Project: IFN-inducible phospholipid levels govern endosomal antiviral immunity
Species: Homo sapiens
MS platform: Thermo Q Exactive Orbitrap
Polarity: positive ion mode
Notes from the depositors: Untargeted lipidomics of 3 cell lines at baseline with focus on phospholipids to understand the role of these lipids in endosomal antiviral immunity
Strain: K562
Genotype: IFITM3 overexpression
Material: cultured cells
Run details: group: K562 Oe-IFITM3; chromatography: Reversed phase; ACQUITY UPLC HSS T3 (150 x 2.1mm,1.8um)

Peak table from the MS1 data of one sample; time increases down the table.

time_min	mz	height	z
6.41	183.1779	6.8e3	-
6.41	804.6044	5.7e4	1
6.41	463.1307	2.4e4	-
6.41	523.4321	1.9e4	-
6.41	297.0826	1.7e4	-
6.41	480.1574	1.1e4	-
6.41	838.5584	1.0e4	-
6.41	211.1694	7.9e3	-
6.41	210.1969	5.8e3	-
6.44	421.2713	3.1e4	-
6.44	392.3135	2.3e4	-
6.44	376.3186	1.8e4	-
6.44	336.3261	7.4e4	1
6.44	412.3900	5.1e4	1
6.44	510.3558	3.5e4	1
6.44	438.2981	3.5e4	-
6.44	464.3587	1.7e4	-
6.44	167.0341	7.0e3	-
6.47	140.1264	1.2e4	-
6.47	132.0961	9.7e3	-
6.47	480.3088	6.6e4	1
6.47	505.3847	1.3e4	-
6.47	554.4265	1.1e4	-
6.47	214.1803	9.6e3	-
6.47	319.2995	7.4e3	-
6.47	163.1231	7.2e3	-
6.47	227.2118	7.1e3	-
6.50	402.3579	6.0e4	1
6.50	479.4058	5.8e4	1
6.50	235.2502	1.5e4	-
6.50	508.4575	1.4e4	-
6.50	164.9207	1.0e4	-
6.50	674.5313	1.0e4	-
6.50	459.3084	9.8e3	-
6.50	141.0915	9.2e3	-
6.50	169.1775	9.1e3	-
6.50	628.9584	8.2e3	-
6.50	515.0080	7.6e3	-
6.50	183.1940	7.4e3	-
6.50	443.3345	8.7e4	1
6.50	144.9276	1.1e4	-
6.50	346.3316	1.1e4	-
6.50	421.3519	1.0e4	-
6.50	490.3739	9.5e3	-
6.50	288.2534	7.8e3	-
6.50	283.2267	7.0e3	-
6.53	275.2583	1.6e4	-
6.53	129.1025	1.4e4	-
6.53	755.5305	9.3e3	-
6.53	239.9778	7.9e3	-
6.53	238.0358	7.2e3	-
6.54	352.3211	8.0e4	1
6.54	374.3030	2.5e4	-
6.54	241.2163	1.6e4	-
6.54	169.1651	1.2e4	-
6.54	510.4002	8.3e3	-
6.56	480.3456	7.3e4	1
6.56	733.5179	1.8e4	2
6.56	439.4258	1.4e4	-
6.56	453.4419	9.3e3	-
6.56	218.1906	7.5e3	-
6.57	482.3611	3.0e4	-
6.57	351.0016	7.6e3	-
6.57	182.1654	6.4e3	-
6.59	589.3276	1.2e4	-
6.59	684.3960	1.1e4	-
6.59	724.5110	6.2e3	-
6.60	711.5047	1.7e4	2
6.60	787.6039	1.0e4	-
6.60	225.1850	8.1e3	-
6.60	238.2278	7.6e3	-
6.62	510.3560	4.2e4	1
6.62	285.2425	7.2e3	-
6.62	141.1853	6.3e3	-
6.62	199.0255	6.0e3	-
6.63	372.3474	5.4e4	1
6.63	377.3263	3.0e4	-
6.63	399.3083	2.9e4	1
6.63	689.4921	2.3e4	2
6.63	674.4851	1.4e4	-
6.63	464.4312	1.4e4	-
6.63	541.4692	1.2e4	-
6.63	169.1338	1.2e4	-
6.63	433.3316	1.1e4	-
6.63	156.0788	7.6e3	-
6.63	376.3982	7.1e3	-
6.63	196.1812	7.0e3	-
6.65	435.3794	7.0e4	1
6.65	235.2503	1.2e4	-
6.65	184.8890	8.5e3	-
6.65	249.2672	7.5e3	-
6.66	397.2950	9.4e3	-
6.66	155.1008	8.1e3	-
6.66	286.9309	6.8e3	-
6.66	231.1858	6.7e3	-
6.66	295.2269	6.4e3	-
6.68	141.0914	9.0e3	-
6.68	200.2010	8.8e3	-
6.69	667.4785	2.9e4	2
6.69	263.1705	1.1e4	-
6.69	280.2638	1.1e4	-
6.69	185.1924	8.0e3	-
6.69	185.2014	7.8e3	-
6.69	259.0968	6.8e3	-
6.69	297.2791	6.2e3	-
6.71	650.4391	5.8e4	1
6.71	649.4288	2.2e4	-
6.71	171.1380	2.1e4	-
6.71	141.1328	1.8e4	-
6.71	171.1129	6.5e3	-
6.72	461.3586	8.8e4	1
6.72	420.3320	7.8e4	1
6.72	645.4660	2.8e4	2
6.72	399.3262	1.1e4	-
6.72	633.4558	1.1e4	-
6.72	151.1231	6.6e3	-
6.74	508.3764	1.7e4	-
6.74	504.3904	1.6e4	-
6.74	389.4102	9.0e3	-
6.74	425.2874	8.7e3	-
6.74	155.1069	7.4e3	-
6.75	391.3530	4.0e4	1
6.75	127.1271	1.6e4	-
6.75	288.2535	7.6e3	-
6.75	344.9847	7.2e3	-
6.75	343.2956	7.1e3	-
6.75	612.9848	6.8e3	-
6.75	230.1399	6.8e3	-
6.75	365.1054	6.5e3	-
6.75	223.1541	6.4e3	-
6.77	623.4526	3.0e4	2
6.77	244.9325	1.1e4	-
6.77	158.1177	8.3e3	-
6.77	302.9741	7.1e3	-
6.77	244.1910	6.5e3	-
6.78	283.2634	2.3e4	-
6.78	259.2827	2.3e4	-
6.78	417.3365	2.3e4	-
6.78	862.6456	1.9e4	-
6.78	680.4852	1.0e4	-
6.78	247.0040	8.5e3	-
6.78	211.1694	8.3e3	-
6.78	286.9308	7.8e3	-
6.78	192.1384	7.5e3	-
6.78	195.0878	7.4e3	-
6.78	196.1892	5.8e3	-
6.80	605.4027	4.1e4	1
6.80	375.3946	3.2e4	-
6.80	601.4399	3.0e4	2
6.80	589.4289	2.6e4	-
6.80	350.3266	1.9e4	-
6.80	185.2014	7.6e3	-
6.81	688.4987	3.3e4	1
6.81	141.1856	6.3e3	-
6.83	398.3630	3.1e4	1
6.83	251.2008	1.6e4	-
6.83	235.2502	1.3e4	-
6.83	132.1466	9.1e3	-
6.83	132.1220	8.7e3	-
6.83	235.2222	7.1e3	-
6.83	183.1775	6.4e3	-
6.84	579.4266	3.1e4	2
6.84	818.6201	2.9e4	-
6.84	156.0788	1.0e4	-
6.84	299.2583	9.0e3	-
6.86	193.1913	1.7e4	-
6.86	198.1987	9.2e3	-
6.87	134.1177	1.5e4	-
6.87	314.2690	8.7e3	-
6.87	286.3104	7.9e3	-
6.89	545.4027	4.8e4	-
6.89	155.1490	2.2e4	-
6.89	333.3003	1.1e4	-
6.89	214.1803	6.4e3	-
6.90	561.3767	3.8e4	1
6.90	557.4137	3.0e4	2
6.90	581.4739	1.9e4	-
6.90	363.9551	9.7e3	-
6.90	311.2571	6.7e3	-
6.90	141.1855	6.6e3	-
6.92	774.5938	4.1e4	1
6.92	361.3788	2.2e4	-
6.92	225.2326	1.3e4	-
6.92	249.2670	1.2e4	-
6.92	155.2083	8.3e3	-
6.92	374.3032	7.7e3	-
6.92	551.3555	7.3e3	-
6.92	295.2267	7.2e3	-
6.92	474.2683	7.2e3	-
6.92	225.1850	7.0e3	-
6.93	788.5437	2.1e4	-
6.93	376.3980	9.8e3	-
6.93	351.0017	8.5e3	-
6.93	500.3779	7.6e3	-
6.95	284.3313	3.7e4	-
6.95	446.2367	1.1e4	-
6.96	654.3321	5.2e4	-
6.96	535.4006	2.9e4	2
6.96	518.4053	2.4e4	-
6.96	592.4333	1.2e4	-
